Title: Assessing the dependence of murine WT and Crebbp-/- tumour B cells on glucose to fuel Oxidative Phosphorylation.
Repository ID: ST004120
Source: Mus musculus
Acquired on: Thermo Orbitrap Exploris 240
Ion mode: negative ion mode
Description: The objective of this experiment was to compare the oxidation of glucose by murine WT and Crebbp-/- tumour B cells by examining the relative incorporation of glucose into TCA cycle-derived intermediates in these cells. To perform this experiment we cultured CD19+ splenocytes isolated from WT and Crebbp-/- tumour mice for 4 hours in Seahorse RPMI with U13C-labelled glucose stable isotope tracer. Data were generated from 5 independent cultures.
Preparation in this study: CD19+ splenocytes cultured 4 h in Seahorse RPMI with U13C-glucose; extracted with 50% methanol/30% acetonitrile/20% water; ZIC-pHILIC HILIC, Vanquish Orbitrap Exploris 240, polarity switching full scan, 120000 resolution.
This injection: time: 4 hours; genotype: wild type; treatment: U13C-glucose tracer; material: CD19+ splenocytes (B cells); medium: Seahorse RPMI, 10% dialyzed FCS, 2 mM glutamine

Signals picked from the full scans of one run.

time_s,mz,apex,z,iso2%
897,303.903,6.2e4,-,-
897,336.888,5.7e4,-,-
897,456.834,5.6e4,-,-
897,522.806,4.9e4,-,-
897,210.081,3.9e4,-,-
897,371.870,3.8e4,-,-
897,418.866,3.8e4,-,-
897,434.855,3.6e4,-,-
897,540.820,3.6e4,-,-
897,606.779,3.4e4,-,-
897,527.973,3.3e4,-,-
897,364.873,1.6e5,-,-
897,450.841,1.3e5,-,-
897,417.855,1.2e5,1,-
897,384.876,1.0e5,-,-
897,323.883,8.1e4,-,-
897,356.885,7.4e4,-,-
897,564.791,7.0e4,-,-
897,478.858,6.7e4,-,-
897,409.867,6.4e4,-,-
897,355.873,6.2e4,-,-
897,331.894,5.8e4,-,-
897,629.784,5.2e4,-,-
897,548.817,5.1e4,-,-
897,412.886,4.5e4,-,-
897,442.853,4.4e4,-,-
897,611.956,4.3e4,-,-
897,628.770,4.2e4,-,-
897,389.870,4.1e4,-,-
897,542.809,3.5e4,-,-
897,646.785,3.5e4,-,-
898,344.877,1.7e5,-,-
898,376.865,1.6e5,-,-
898,396.861,1.4e5,-,-
898,408.855,1.0e5,-,-
898,373.885,9.2e4,-,-
898,120.972,9.2e4,-,-
898,470.837,7.9e4,-,-
898,555.807,7.8e4,-,-
898,399.870,7.7e4,-,-
